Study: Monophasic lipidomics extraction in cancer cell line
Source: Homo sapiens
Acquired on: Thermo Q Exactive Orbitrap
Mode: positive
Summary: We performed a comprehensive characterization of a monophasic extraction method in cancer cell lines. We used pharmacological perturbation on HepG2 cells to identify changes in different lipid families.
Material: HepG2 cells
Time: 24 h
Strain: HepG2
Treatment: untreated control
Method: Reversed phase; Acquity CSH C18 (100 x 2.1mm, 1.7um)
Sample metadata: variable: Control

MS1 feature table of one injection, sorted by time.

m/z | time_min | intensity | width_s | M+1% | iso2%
838.7142 | 11.41 | 2.6e5 | 5 | 68 | -
829.7159 | 11.44 | 4.9e6 | 5 | 51 | 16
693.7223 | 11.44 | 8.8e5 | 5 | 49 | 14
843.7321 | 11.44 | 6.1e5 | 5 | 56 | 17
802.6325 | 11.44 | 4.4e5 | 6 | 51 | -
707.7392 | 11.44 | 3.6e5 | 5 | 54 | -
851.6971 | 11.44 | 3.0e5 | 5 | - | -
949.6753 | 11.44 | 2.3e5 | 6 | 52 | -
644.5954 | 11.45 | 6.0e6 | 4 | 45 | 11
695.7026 | 11.45 | 5.2e5 | 4 | 48 | 13
764.5529 | 11.45 | 4.7e5 | 4 | 45 | -
660.5697 | 11.45 | 3.6e5 | 4 | 43 | 28
884.5116 | 11.45 | 3.4e5 | 5 | 36 | -
681.6899 | 11.45 | 2.7e5 | 4 | 53 | -
586.5931 | 11.45 | 2.5e5 | 4 | 49 | -
666.6512 | 11.46 | 9.8e5 | 4 | 43 | 8
852.6477 | 11.46 | 7.3e5 | 4 | 56 | 17
367.3360 | 11.46 | 3.7e5 | 6 | 32 | -
739.7281 | 11.46 | 3.6e5 | 4 | 55 | 19
735.6751 | 11.46 | 2.4e5 | 6 | 63 | -
680.6674 | 11.46 | 2.2e5 | 5 | - | -
954.6356 | 11.47 | 5.5e5 | 4 | 56 | 19
753.7443 | 11.47 | 4.2e5 | 5 | 58 | -
937.6754 | 11.47 | 3.5e5 | 5 | 53 | 18
438.3796 | 11.47 | 2.8e5 | 147 | - | -
899.8023 | 11.47 | 2.7e5 | 4 | 62 | 21
761.7492 | 11.47 | 2.0e5 | 6 | 49 | -
834.6791 | 11.48 | 5.1e6 | 4 | 53 | 15
794.6867 | 11.48 | 1.5e6 | 4 | 57 | 15
839.6974 | 11.48 | 4.9e5 | 5 | 49 | 19
850.6523 | 11.48 | 3.1e5 | 5 | 60 | -
674.6452 | 11.49 | 7.6e5 | 6 | 45 | 11
652.6240 | 11.49 | 3.2e5 | 5 | 46 | -
634.6142 | 11.49 | 2.2e5 | 5 | 48 | -
684.6511 | 11.51 | 2.5e5 | 5 | 42 | -
854.7008 | 11.53 | 8.9e5 | 5 | 51 | -
354.8672 | 11.53 | 3.1e5 | 51 | - | -
474.8266 | 11.54 | 7.8e5 | 50 | - | -
594.7861 | 11.54 | 5.2e5 | 50 | - | -
496.8074 | 11.54 | 4.9e5 | 38 | - | -
616.7697 | 11.54 | 4.0e5 | 38 | - | -
414.9251 | 11.54 | 2.7e5 | 51 | - | -
452.8447 | 11.56 | 7.0e5 | 54 | - | -
828.6868 | 11.56 | 4.0e5 | 8 | - | -
670.7806 | 11.56 | 3.7e5 | 51 | - | -
852.6920 | 11.56 | 3.5e5 | 5 | 61 | -
830.7206 | 11.57 | 1.6e6 | 5 | 31 | 7
692.7628 | 11.57 | 3.9e5 | 40 | - | -
824.6921 | 11.57 | 2.9e5 | 7 | 59 | -
430.8626 | 11.58 | 3.5e5 | 97 | - | -
458.8619 | 11.58 | 2.8e5 | 12 | - | -
578.8218 | 11.58 | 2.7e5 | 37 | - | -
906.2613 | 11.61 | 8.1e5 | 4 | 85 | 77
696.6302 | 11.61 | 2.3e5 | 4 | 46 | 23
644.6354 | 11.63 | 2.2e6 | 4 | 47 | 10
763.7662 | 11.63 | 1.1e6 | 4 | 55 | 15
705.7241 | 11.63 | 1.0e6 | 5 | 50 | 13
806.8449 | 11.63 | 9.1e5 | 5 | 58 | 18
804.6850 | 11.63 | 8.3e5 | 5 | 52 | -
684.6276 | 11.63 | 7.7e5 | 4 | 49 | 12
810.6381 | 11.63 | 4.4e5 | 4 | 54 | 15
722.6457 | 11.63 | 3.7e5 | 4 | 52 | 16
656.5837 | 11.63 | 3.6e5 | 5 | 45 | -
726.6612 | 11.63 | 3.1e5 | 5 | 56 | 17
910.6996 | 11.63 | 2.4e5 | 39 | - | -
367.3363 | 11.64 | 2.6e6 | 5 | 30 | 3
792.8291 | 11.64 | 1.7e6 | 5 | 54 | 16
632.6311 | 11.66 | 5.1e5 | 4 | 52 | 12
752.6743 | 11.66 | 2.2e5 | 6 | 61 | -
737.7503 | 11.67 | 4.9e6 | 4 | 53 | 13
672.6269 | 11.67 | 3.0e6 | 4 | 48 | 12
751.7654 | 11.67 | 2.4e6 | 5 | 52 | 14
694.6829 | 11.67 | 4.0e5 | 4 | 41 | -
792.5858 | 11.67 | 3.3e5 | 4 | 47 | 35
682.5985 | 11.67 | 3.0e5 | 5 | 49 | -
636.6303 | 11.68 | 3.2e6 | 5 | 46 | 11
723.7345 | 11.68 | 8.8e5 | 5 | 56 | -
830.6993 | 11.68 | 8.0e5 | 6 | 48 | 16
658.6111 | 11.68 | 3.4e5 | 5 | 43 | -
618.6195 | 11.69 | 1.1e6 | 5 | 45 | -
826.7138 | 11.69 | 3.9e5 | 4 | 54 | -
502.8257 | 11.70 | 8.1e5 | 39 | - | -
831.7330 | 11.70 | 3.5e5 | 5 | 62 | 18
711.7347 | 11.71 | 2.2e6 | 5 | 52 | 14
646.6120 | 11.71 | 1.5e6 | 4 | 45 | -
725.7501 | 11.71 | 1.2e6 | 4 | 48 | 14
700.6283 | 11.71 | 6.3e5 | 16 | - | -
630.5505 | 11.71 | 4.8e5 | 16 | 44 | 9
843.7338 | 11.71 | 2.5e5 | 8 | - | -
395.8940 | 11.71 | 2.3e5 | 41 | - | -
635.5056 | 11.71 | 2.1e5 | 16 | 35 | -
814.7146 | 11.72 | 1.2e6 | 5 | 51 | 15
836.6960 | 11.72 | 6.4e5 | 5 | 49 | 17
606.6163 | 11.72 | 3.0e5 | 5 | 35 | -
714.6438 | 11.72 | 2.4e5 | 17 | 54 | -
701.6316 | 11.73 | 2.9e5 | 16 | - | -
676.6613 | 11.74 | 5.0e5 | 6 | 53 | 14
714.7457 | 11.74 | 3.5e5 | 38 | - | -
398.8407 | 11.74 | 3.5e5 | 53 | - | -
376.8490 | 11.74 | 2.3e5 | 40 | - | -
644.6348 | 11.75 | 1.9e6 | 4 | 49 | 11
749.7506 | 11.75 | 1.6e6 | 4 | 51 | -
763.7663 | 11.75 | 9.2e5 | 4 | 52 | 15
834.7067 | 11.75 | 2.7e5 | 32 | - | -
684.6277 | 11.77 | 6.5e5 | 4 | 44 | 10
668.6559 | 11.78 | 1.2e6 | 5 | 48 | 12
800.6906 | 11.78 | 2.7e5 | 6 | 50 | -
360.8844 | 11.80 | 5.0e5 | 39 | - | -
737.7504 | 11.81 | 3.7e6 | 4 | 53 | 14
658.6114 | 11.81 | 3.2e6 | 4 | 46 | 11
814.6717 | 11.81 | 2.3e6 | 4 | 56 | 18
883.7411 | 11.81 | 5.4e5 | 5 | 59 | 19
680.6675 | 11.81 | 3.6e5 | 4 | 45 | -
826.7138 | 11.81 | 3.5e5 | 4 | 52 | -
778.5678 | 11.81 | 3.3e5 | 4 | 48 | -
796.6371 | 11.81 | 3.2e5 | 4 | 67 | 20
767.7611 | 11.81 | 2.3e5 | 5 | 69 | -
720.7624 | 11.82 | 3.1e5 | 36 | - | -
819.6271 | 11.82 | 3.0e5 | 4 | 58 | 19
897.7574 | 11.82 | 2.7e5 | 5 | 55 | -
882.7350 | 11.82 | 2.6e5 | 5 | - | -
831.7337 | 11.82 | 2.3e5 | 5 | - | -
709.7191 | 11.82 | 2.3e5 | 5 | 47 | -
262.9073 | 11.84 | 1.6e6 | 51 | - | -
666.6407 | 11.85 | 9.3e5 | 5 | 48 | -
648.6298 | 11.85 | 7.4e5 | 5 | 47 | -
622.7851 | 11.85 | 5.9e5 | 37 | - | -
898.7264 | 11.85 | 3.5e5 | 6 | 54 | 18
742.7439 | 11.85 | 3.4e5 | 37 | - | -
480.8440 | 11.86 | 6.1e5 | 50 | - | -
846.6962 | 11.86 | 6.0e5 | 5 | 51 | -
932.6822 | 11.86 | 2.5e5 | 38 | - | -
572.8041 | 11.87 | 5.0e5 | 51 | - | -
301.1414 | 11.88 | 2.1e6 | 40 | 18 | -
600.8033 | 11.88 | 1.0e6 | 40 | - | -
664.6620 | 11.89 | 2.0e6 | 5 | 49 | 11
413.2669 | 11.89 | 6.2e5 | 40 | 26 | -
812.7238 | 11.89 | 3.3e5 | 33 | - | -
818.7393 | 11.89 | 2.9e5 | 30 | - | -
790.7397 | 11.89 | 2.7e5 | 50 | - | -
872.7116 | 11.90 | 4.9e5 | 11 | 58 | 19
843.7342 | 11.91 | 7.6e5 | 6 | 55 | 19
676.6621 | 11.92 | 5.8e5 | 7 | 48 | -
638.6464 | 11.93 | 1.1e6 | 5 | 45 | -
668.6208 | 11.94 | 6.4e5 | 6 | 45 | 11
846.2946 | 11.94 | 4.4e5 | 4 | 81 | 63
673.5758 | 11.95 | 5.8e5 | 6 | 45 | 11
607.5677 | 11.96 | 2.2e5 | 4 | 44 | -
854.6652 | 11.96 | 2.2e5 | 5 | 53 | -
263.2696 | 11.96 | 6.0e5 | 78 | - | -
647.5603 | 11.96 | 5.7e5 | 5 | 46 | 10
642.6049 | 11.96 | 3.6e5 | 5 | 47 | -
694.6363 | 11.97 | 5.0e5 | 6 | 53 | 14
699.5916 | 11.97 | 3.8e5 | 6 | 49 | -
794.7403 | 12.00 | 1.3e6 | 5 | 62 | 28
808.7558 | 12.00 | 6.1e5 | 5 | 64 | 19
681.6197 | 12.00 | 2.4e5 | 4 | 47 | -
768.7248 | 12.01 | 1.4e6 | 4 | 58 | 17
724.6621 | 12.01 | 7.6e5 | 5 | 56 | 20
698.6462 | 12.01 | 6.6e5 | 4 | 52 | 12
782.7402 | 12.01 | 6.3e5 | 4 | 55 | 13
664.6618 | 12.01 | 1.7e6 | 5 | 49 | 11
698.7800 | 12.01 | 3.5e5 | 38 | - | -
382.8663 | 12.03 | 2.3e6 | 51 | - | -
993.7723 | 12.03 | 2.0e6 | 4 | 76 | 26
1063.8511 | 12.03 | 6.6e5 | 4 | 76 | 29
653.5518 | 12.03 | 6.3e5 | 6 | 50 | 13
751.7664 | 12.03 | 6.2e5 | 5 | 52 | -
998.7274 | 12.03 | 5.5e5 | 4 | 71 | 27
1077.8664 | 12.03 | 3.6e5 | 4 | 67 | 26
1014.6963 | 12.03 | 2.6e5 | 6 | 49 | 20
634.6513 | 12.04 | 1.6e6 | 4 | 45 | 11
737.7508 | 12.04 | 8.0e5 | 5 | 52 | -
735.7713 | 12.04 | 3.9e5 | 4 | 54 | -
721.7560 | 12.05 | 7.9e5 | 4 | 51 | 14
672.6277 | 12.05 | 3.6e5 | 5 | - | -
916.7156 | 12.05 | 2.3e5 | 37 | - | -
725.7506 | 12.06 | 7.5e5 | 4 | 50 | 14
660.6278 | 12.06 | 4.8e5 | 4 | 51 | -
739.7654 | 12.06 | 4.6e5 | 4 | 50 | 15
608.6356 | 12.07 | 2.0e6 | 4 | 44 | 10
695.7401 | 12.07 | 8.7e5 | 3 | 46 | 12
709.7556 | 12.07 | 4.4e5 | 3 | 49 | -
754.6934 | 12.07 | 3.1e5 | 3 | 52 | 18
676.6615 | 12.08 | 2.1e6 | 5 | 50 | 12
658.6506 | 12.08 | 5.6e5 | 5 | 48 | 13
763.7664 | 12.08 | 4.8e5 | 5 | 52 | -
684.6146 | 12.08 | 3.7e5 | 5 | 46 | 11
777.7827 | 12.08 | 2.8e5 | 5 | 53 | -
980.2799 | 12.11 | 2.9e5 | 5 | 88 | 89
710.6303 | 12.14 | 2.6e5 | 9 | 49 | 13
751.7656 | 12.15 | 3.3e6 | 5 | 55 | 15
672.6266 | 12.16 | 3.9e6 | 4 | 47 | 12
792.5859 | 12.16 | 4.6e5 | 4 | 44 | -
694.6824 | 12.17 | 3.9e5 | 4 | 50 | 11
781.7759 | 12.17 | 3.1e5 | 4 | 51 | 17
767.7601 | 12.17 | 2.3e5 | 4 | 64 | -
688.6015 | 12.17 | 2.1e5 | 4 | 48 | 20
786.7010 | 12.20 | 6.6e5 | 4 | 53 | 16
699.5965 | 12.20 | 4.5e5 | 4 | 51 | 13
